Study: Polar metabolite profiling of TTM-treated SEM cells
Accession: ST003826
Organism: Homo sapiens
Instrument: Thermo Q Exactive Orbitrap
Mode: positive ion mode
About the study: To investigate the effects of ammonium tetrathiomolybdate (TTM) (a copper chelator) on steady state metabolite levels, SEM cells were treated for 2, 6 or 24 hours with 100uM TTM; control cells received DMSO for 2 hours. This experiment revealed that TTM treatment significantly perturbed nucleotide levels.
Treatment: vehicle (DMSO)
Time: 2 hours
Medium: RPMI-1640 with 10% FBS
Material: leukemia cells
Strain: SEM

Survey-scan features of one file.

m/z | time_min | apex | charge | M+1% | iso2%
159.077 | 8.72 | 8.6e5 | - | - | -
395.017 | 8.72 | 7.8e5 | - | - | -
132.061 | 8.72 | 7.2e5 | - | - | -
205.083 | 8.72 | 6.2e5 | - | - | -
184.074 | 8.72 | 6.0e5 | - | - | -
204.044 | 8.72 | 6.0e5 | - | - | -
135.096 | 8.72 | 5.8e5 | - | - | -
304.114 | 8.72 | 5.7e5 | - | - | -
182.045 | 8.72 | 5.2e5 | - | - | -
379.031 | 8.72 | 4.9e5 | - | - | -
305.068 | 8.72 | 3.9e5 | - | - | -
132.073 | 8.72 | 3.4e5 | - | - | -
149.045 | 8.72 | 3.3e5 | - | - | -
379.045 | 8.72 | 3.1e5 | - | - | -
164.092 | 8.72 | 2.9e5 | - | - | -
366.141 | 8.72 | 2.8e5 | - | - | -
475.020 | 8.72 | 2.7e5 | - | - | -
472.148 | 8.72 | 2.6e5 | - | - | -
415.011 | 8.72 | 2.5e5 | - | - | -
351.112 | 8.72 | 2.4e5 | - | - | -
460.148 | 8.72 | 2.3e5 | - | - | -
258.129 | 8.72 | 2.3e5 | - | - | -
410.991 | 8.72 | 2.2e5 | - | - | -
482.152 | 8.72 | 2.1e5 | - | - | -
226.093 | 8.72 | 2.1e5 | - | - | -
87.064 | 8.72 | 2.0e5 | - | - | -
134.082 | 8.72 | 1.9e5 | - | - | -
256.094 | 8.72 | 1.9e5 | - | - | -
227.067 | 8.72 | 1.8e5 | - | - | -
505.169 | 8.72 | 1.8e5 | - | - | -
115.087 | 8.72 | 1.6e5 | - | - | -
198.040 | 8.73 | 6.7e5 | - | - | -
365.119 | 8.73 | 5.8e5 | - | - | -
391.065 | 8.73 | 5.3e5 | - | - | -
426.126 | 8.73 | 4.0e5 | - | - | -
431.089 | 8.73 | 3.9e5 | - | - | -
362.075 | 8.73 | 3.9e5 | - | - | -
164.144 | 8.73 | 3.1e5 | - | - | -
397.042 | 8.73 | 2.8e5 | - | - | -
354.140 | 8.73 | 2.6e5 | - | - | -
347.109 | 8.73 | 2.3e5 | - | - | -
79.022 | 8.73 | 2.2e5 | - | - | -
452.141 | 8.73 | 2.2e5 | - | - | -
391.138 | 8.73 | 2.2e5 | - | - | -
136.061 | 8.73 | 2.2e5 | - | - | -
133.074 | 8.73 | 2.0e5 | - | - | -
158.082 | 8.73 | 1.8e5 | - | - | -
166.098 | 8.73 | 1.7e5 | - | - | -
263.096 | 8.73 | 1.6e5 | - | - | -
284.098 | 8.73 | 1.5e5 | - | - | -
101.017 | 8.73 | 1.5e5 | - | - | -
385.053 | 8.75 | 2.3e5 | - | - | -
177.088 | 8.75 | 2.0e5 | - | - | -
454.157 | 8.75 | 1.7e5 | - | - | -
152.034 | 8.75 | 1.6e5 | - | - | -
261.059 | 8.77 | 6.5e5 | - | - | -
378.104 | 8.77 | 5.0e5 | - | - | -
430.137 | 8.77 | 4.8e5 | - | - | -
136.113 | 8.77 | 4.4e5 | - | - | -
329.099 | 8.77 | 3.9e5 | - | - | -
544.176 | 8.77 | 3.1e5 | - | - | -
384.115 | 8.77 | 3.1e5 | - | - | -
211.020 | 8.77 | 3.0e5 | - | - | -
412.147 | 8.77 | 2.4e5 | - | - | -
288.056 | 8.77 | 2.1e5 | - | - | -
270.061 | 8.77 | 2.0e5 | - | - | -
405.211 | 8.77 | 1.9e5 | - | - | -
512.163 | 8.77 | 1.8e5 | - | - | -
400.125 | 8.77 | 1.8e5 | - | - | -
386.147 | 8.77 | 1.7e5 | - | - | -
378.141 | 8.77 | 1.7e5 | - | - | -
409.147 | 8.77 | 1.3e5 | - | - | -
410.131 | 8.79 | 6.3e5 | - | - | -
440.141 | 8.79 | 5.1e5 | - | - | -
317.099 | 8.79 | 3.6e5 | - | - | -
345.094 | 8.79 | 2.8e5 | - | - | -
273.073 | 8.79 | 2.0e5 | - | - | -
484.168 | 8.79 | 2.0e5 | - | - | -
363.141 | 8.79 | 1.9e5 | - | - | -
243.070 | 8.79 | 1.8e5 | - | - | -
296.077 | 8.79 | 1.5e5 | - | - | -
489.142 | 8.81 | 6.3e5 | - | - | -
358.073 | 8.81 | 3.3e5 | - | - | -
356.073 | 8.81 | 2.7e5 | - | - | -
253.083 | 8.81 | 2.3e5 | - | - | -
293.011 | 8.81 | 2.1e5 | - | - | -
333.066 | 8.81 | 2.0e5 | - | - | -
389.120 | 8.81 | 1.9e5 | - | - | -
470.152 | 8.81 | 1.8e5 | - | - | -
148.061 | 8.83 | 8.1e5 | - | - | -
257.067 | 8.83 | 6.5e5 | - | - | -
323.096 | 8.83 | 4.2e5 | - | - | -
317.049 | 8.83 | 2.7e5 | - | - | -
361.125 | 8.83 | 2.2e5 | - | - | -
388.124 | 8.83 | 1.8e5 | - | - | -
335.146 | 8.83 | 1.7e5 | - | - | -
357.130 | 8.83 | 1.5e5 | - | - | -
360.141 | 8.85 | 3.6e5 | - | - | -
269.066 | 8.85 | 2.1e5 | - | - | -
246.109 | 8.85 | 1.8e5 | - | - | -
